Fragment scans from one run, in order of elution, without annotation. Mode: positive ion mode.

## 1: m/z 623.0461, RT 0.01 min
strong (>30%): 477.9889 540.0062 558.0168
medium (5-30%): 331.9538 351.9609 393.9717 413.9783 415.9724 455.9872 457.9819 475.9955 478.9924 541.0086
weak (<5%): 289.9442 353.9562

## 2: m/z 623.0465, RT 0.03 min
strong (>30%): 477.9907 540.0062 558.0159
medium (5-30%): 331.9550 351.9617 393.9724 413.9764 415.9743 455.9879 457.9817 475.9946 541.0098
weak (<5%): 373.9668 478.9858

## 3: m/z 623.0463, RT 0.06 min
strong (>30%): 477.9901 540.0056 558.0176
medium (5-30%): 289.9424 331.9540 351.9598 393.9702 413.9746 415.9745 455.9876 457.9814 475.9945 541.0100
weak (<5%): 478.9898 559.0177

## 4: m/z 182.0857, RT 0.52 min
strong (>30%): 91.0544 95.0493 107.0491
medium (5-30%): 65.0385 77.0389 92.0570 119.0490 123.0431 136.0756
weak (<5%): 120.0545

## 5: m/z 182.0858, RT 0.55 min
strong (>30%): 91.0544 95.0493 107.0493
medium (5-30%): 65.0389 77.0390 92.0580 105.0450 119.0498 123.0433 136.0760
weak (<5%): 56.9425 118.0655

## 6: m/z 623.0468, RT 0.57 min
strong (>30%): 477.9885 540.0059 558.0175
medium (5-30%): 331.9548 393.9705 413.9761 415.9723 455.9872 457.9837 475.9942 541.0101
weak (<5%): 395.9685

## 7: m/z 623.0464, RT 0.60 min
strong (>30%): 477.9893 540.0058 558.0172
medium (5-30%): 289.9427 331.9530 351.9593 393.9712 413.9768 415.9735 455.9884 475.9950 478.9873 541.0111
weak (<5%): 457.9863 559.0197

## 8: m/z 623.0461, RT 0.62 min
strong (>30%): 477.9894 540.0062 558.0160
medium (5-30%): 125.9919 289.9452 331.9534 351.9605 393.9708 413.9751 415.9710 455.9897 475.9937 541.0087
weak (<5%): 290.9295

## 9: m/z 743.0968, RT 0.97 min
strong (>30%): 644.0115
medium (5-30%): 122.0577 645.0116
weak (<5%): 705.9875

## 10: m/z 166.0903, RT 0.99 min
strong (>30%): 77.0392 103.0540 120.0809
medium (5-30%): 79.0538 91.0542 95.0494 104.0586 105.0442
weak (<5%): 118.0663

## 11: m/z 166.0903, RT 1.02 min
strong (>30%): 103.0542 120.0808
medium (5-30%): 77.0388 79.0547 91.0547 93.0701 95.0495 104.0573 105.0451

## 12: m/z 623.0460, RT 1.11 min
strong (>30%): 477.9900 540.0060 558.0181
medium (5-30%): 331.9561 351.9614 353.9534 393.9703 413.9775 415.9710 455.9883 475.9954 541.0100

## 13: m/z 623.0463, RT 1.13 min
strong (>30%): 477.9899 540.0052 558.0189
medium (5-30%): 331.9529 351.9592 393.9721 413.9767 415.9731 455.9886 457.9832 475.9927 541.0120
weak (<5%): 333.9467

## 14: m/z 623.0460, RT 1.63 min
strong (>30%): 477.9896 540.0068
medium (5-30%): 331.9535 351.9567 353.9575 393.9726 413.9776 415.9703 455.9861 457.9857 475.9944 478.9884 541.0079 558.0170 559.0203
weak (<5%): 289.9423

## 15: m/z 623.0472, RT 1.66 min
strong (>30%): 477.9899 540.0063 558.0165
medium (5-30%): 290.9259 331.9561 351.9608 373.9618 393.9699 413.9751 415.9727 455.9886 475.9948 541.0121
weak (<5%): 289.9461 353.9562 457.9811 559.0273

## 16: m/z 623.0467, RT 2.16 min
strong (>30%): 477.9893 540.0060 558.0171
medium (5-30%): 331.9527 351.9585 393.9719 413.9753 415.9737 455.9879 457.9822 475.9933 541.0067
weak (<5%): 289.9445 353.9587

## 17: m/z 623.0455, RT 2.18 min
strong (>30%): 477.9905 540.0057
medium (5-30%): 289.9433 331.9526 351.9599 393.9713 413.9765 415.9741 455.9867 475.9950 541.0115 558.0162
weak (<5%): 602.0248

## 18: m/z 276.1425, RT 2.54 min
strong (>30%): 132.0569
medium (5-30%): 79.0563 84.9591 103.0543 104.0574 108.0561 113.0160 131.0487 131.0745 133.0568 139.0298 148.0747 149.0835 157.0056 159.0043 167.0256 169.0267 184.0541 186.0476
weak (<5%): 77.0384 108.0425 129.0117 130.0671 134.0606 141.0092 174.9103

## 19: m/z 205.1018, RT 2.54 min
strong (>30%): 91.0547 115.0539 117.0567 118.0652 143.0724 146.0612
medium (5-30%): 84.9600 103.0548 116.0553 119.0665 130.0653 132.0796 142.0656 144.0825 147.0622 159.0924 170.0619
weak (<5%): 128.0500

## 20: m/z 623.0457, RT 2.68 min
strong (>30%): 477.9879 540.0047 558.0159
medium (5-30%): 289.9459 331.9549 393.9721 413.9777 415.9685 455.9872 457.9832 475.9933 478.9919 541.0073
weak (<5%): 351.9600 395.9656

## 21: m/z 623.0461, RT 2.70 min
strong (>30%): 477.9879 540.0068 558.0162
medium (5-30%): 269.9387 331.9570 351.9578 352.9457 393.9702 413.9773 415.9731 455.9875 475.9942 478.9857 541.0081
weak (<5%): 289.9438 290.9279 457.9877

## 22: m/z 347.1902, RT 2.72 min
strong (>30%): 136.0762 165.0773 183.0879
medium (5-30%): 81.0693 91.0524 98.0969 119.0480 123.0435 124.0768 125.0824 137.0831 166.0801 166.1050 184.0892 207.0855 290.1890 301.1754 329.1721
weak (<5%): 69.0695 109.0609 110.0721 135.0694 139.0574 148.0728 202.9557 289.1756 330.1768

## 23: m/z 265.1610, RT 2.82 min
strong (>30%): 120.0805
medium (5-30%): 91.0553 103.0544 121.0847

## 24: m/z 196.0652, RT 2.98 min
strong (>30%): 80.0502 108.0447
medium (5-30%): 81.0528 107.0490 136.0421 137.0450 178.0502
weak (<5%): 84.9604 109.0486

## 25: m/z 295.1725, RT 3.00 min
strong (>30%): 91.0543 119.0493 136.0760
medium (5-30%): 84.9595 92.0576 107.0478 110.0692 194.9468
weak (<5%): 121.0656 156.9558 158.9250 162.9183

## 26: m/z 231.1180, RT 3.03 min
strong (>30%): 130.0645 143.0731 158.0969 168.0807
medium (5-30%): 84.9606 91.0537 117.0625 118.0651 129.0695 142.0659 144.0796 146.0619 154.0660 156.0808 157.0878 159.1002 167.0732 169.0811
weak (<5%): 131.0694 155.0681

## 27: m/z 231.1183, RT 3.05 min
strong (>30%): 143.0728 158.0958
medium (5-30%): 115.0549 116.0620 117.0583 118.0653 130.0661 142.0651 144.0782 154.0655 156.0818 157.0881 159.0987 167.0744 168.0803
weak (<5%): 91.0550 169.0881

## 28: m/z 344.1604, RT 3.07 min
strong (>30%): 181.0558 224.0736 270.0795
medium (5-30%): 84.0816 107.0498 118.0648 119.0719 139.0209 146.0594 147.0719 148.0713 149.0814 150.0876 152.0513 162.0897 163.0195 180.0470 225.0719 271.0826 272.0714
weak (<5%): 70.9956 91.0517 129.1035 140.0294 141.0385 164.0501 226.0710

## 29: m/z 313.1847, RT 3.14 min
strong (>30%): 149.0823
medium (5-30%): 98.0965 150.0852 165.1024 173.0823
weak (<5%): 124.0761

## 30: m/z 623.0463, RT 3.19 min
strong (>30%): 477.9895 540.0063 558.0139
medium (5-30%): 125.9910 289.9464 331.9545 351.9615 353.9551 393.9705 413.9769 415.9717 455.9853 457.9820 475.9960 541.0105
weak (<5%): 478.9826

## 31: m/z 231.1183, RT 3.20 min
strong (>30%): 143.0730 158.0959 168.0815
medium (5-30%): 115.0553 118.0645 130.0646 131.0674 142.0667 144.0768 154.0658 155.0706 156.0837 157.0880 159.1032 167.0741 169.0877 183.0927
weak (<5%): 84.9623 170.0612

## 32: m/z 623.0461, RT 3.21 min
strong (>30%): 477.9892 540.0062 558.0148
medium (5-30%): 290.9278 331.9539 351.9581 353.9557 393.9703 413.9775 415.9753 455.9903 475.9951 478.9928 541.0103

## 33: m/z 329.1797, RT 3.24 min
strong (>30%): 165.0772
medium (5-30%): 98.0961 136.0759 138.0655 166.0780
weak (<5%): 93.0457

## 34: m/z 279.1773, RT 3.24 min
strong (>30%): 120.0810
medium (5-30%): 84.9582 86.0964 92.0492 103.0546 108.0447 124.0868 131.0002 186.0367 204.0390
weak (<5%): 132.0797 213.1130

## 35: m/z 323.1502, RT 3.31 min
strong (>30%): 178.0326
medium (5-30%): 147.0660 150.0372 151.0223 179.0356 204.0468 224.0368 267.0775
weak (<5%): 72.0809 163.0215

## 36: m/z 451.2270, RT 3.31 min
strong (>30%): 86.0966 129.1029 359.2482 393.2065 394.2128
medium (5-30%): 110.0725 188.9169

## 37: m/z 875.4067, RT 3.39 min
strong (>30%): 614.2770
medium (5-30%): 262.1265 359.1707 615.2853 616.2866 761.3510
weak (<5%): 525.2248 663.2617 672.3143 698.0430

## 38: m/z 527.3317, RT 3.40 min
strong (>30%): 187.1098 200.1388 228.1340
medium (5-30%): 70.0656 86.0969 129.1036 141.1007 155.1185 183.1137 201.1418 229.1321 341.2179
weak (<5%): 324.9000

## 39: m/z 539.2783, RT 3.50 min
strong (>30%): 70.0684 249.1604 364.1719 481.2622

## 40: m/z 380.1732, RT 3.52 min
strong (>30%): 170.0844 177.0479 203.0640
medium (5-30%): 150.0364 171.0659 176.0497 178.0502 204.0645 205.0580

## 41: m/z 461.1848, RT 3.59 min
strong (>30%): 327.0794 341.0955 387.1030 388.1033
medium (5-30%): 70.0645 84.0837 149.0846 150.0907 151.0939 152.0507 161.0487 162.0512 181.0565 192.0088 193.0117 293.0912 328.0801 342.0921 369.0934 370.0850 389.1216
weak (<5%): 120.0804 135.0632 147.0677 182.0651 201.1212 220.0052

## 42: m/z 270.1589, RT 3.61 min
strong (>30%): 132.0570 149.0827 181.0558 196.0798
medium (5-30%): 103.0535 107.0480 108.0579 131.0504 131.0704 134.0610 140.0276 148.0756 163.0229 164.0285 166.0320 179.0557 197.0836

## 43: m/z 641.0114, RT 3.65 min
strong (>30%): 501.2310 602.0232
medium (5-30%): 483.1972 604.0518 624.3005

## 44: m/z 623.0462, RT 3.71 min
strong (>30%): 477.9890 540.0063
medium (5-30%): 331.9537 351.9599 393.9711 395.9649 413.9792 415.9734 455.9853 457.9815 475.9936 541.0097 558.0179
weak (<5%): 269.9414 478.9873 559.0156

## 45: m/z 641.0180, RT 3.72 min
strong (>30%): 120.0825 213.1239 528.6982 560.8671 602.0239

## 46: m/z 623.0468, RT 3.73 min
strong (>30%): 477.9897 540.0070 558.0162
medium (5-30%): 289.9419 393.9707 413.9763 415.9700 455.9881 475.9947 541.0113
weak (<5%): 331.9517

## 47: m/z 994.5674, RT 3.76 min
strong (>30%): 768.3730 769.3816
medium (5-30%): 324.2332 637.2806 644.0189 671.3295 770.3820 771.3773

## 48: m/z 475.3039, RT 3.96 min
strong (>30%): 120.0811 229.1546
medium (5-30%): 70.0650 72.0815 86.0975 110.0713 121.0857 136.0763 219.1487 230.1623
weak (<5%): 90.9761 183.1483 217.1278 247.1422

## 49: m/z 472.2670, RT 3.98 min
strong (>30%): 229.1551
medium (5-30%): 120.0825 219.1493 230.1581
weak (<5%): 376.2207

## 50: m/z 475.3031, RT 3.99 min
strong (>30%): 70.0654 120.0809 229.1537
medium (5-30%): 72.0801 219.1515 230.1549
weak (<5%): 122.0870

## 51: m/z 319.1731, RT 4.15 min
strong (>30%): 134.0616 148.0755 166.0867 194.0813
medium (5-30%): 93.0705 103.0529 106.0655 107.0691 120.0812 124.0760 130.0641 132.0797 135.0675 149.0806 150.0925 176.0708 180.1043 189.9346 229.1020 245.1327 259.1471
weak (<5%): 92.0497 158.9260

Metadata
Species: Homo sapiens
Acquired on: maXis
Study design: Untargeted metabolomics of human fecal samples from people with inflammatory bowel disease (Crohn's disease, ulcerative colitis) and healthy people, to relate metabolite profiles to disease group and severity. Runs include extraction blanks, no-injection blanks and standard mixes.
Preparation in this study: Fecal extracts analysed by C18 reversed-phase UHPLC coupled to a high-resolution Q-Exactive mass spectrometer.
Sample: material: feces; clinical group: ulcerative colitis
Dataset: IBD Severity Part 2 Human Samples
Accession: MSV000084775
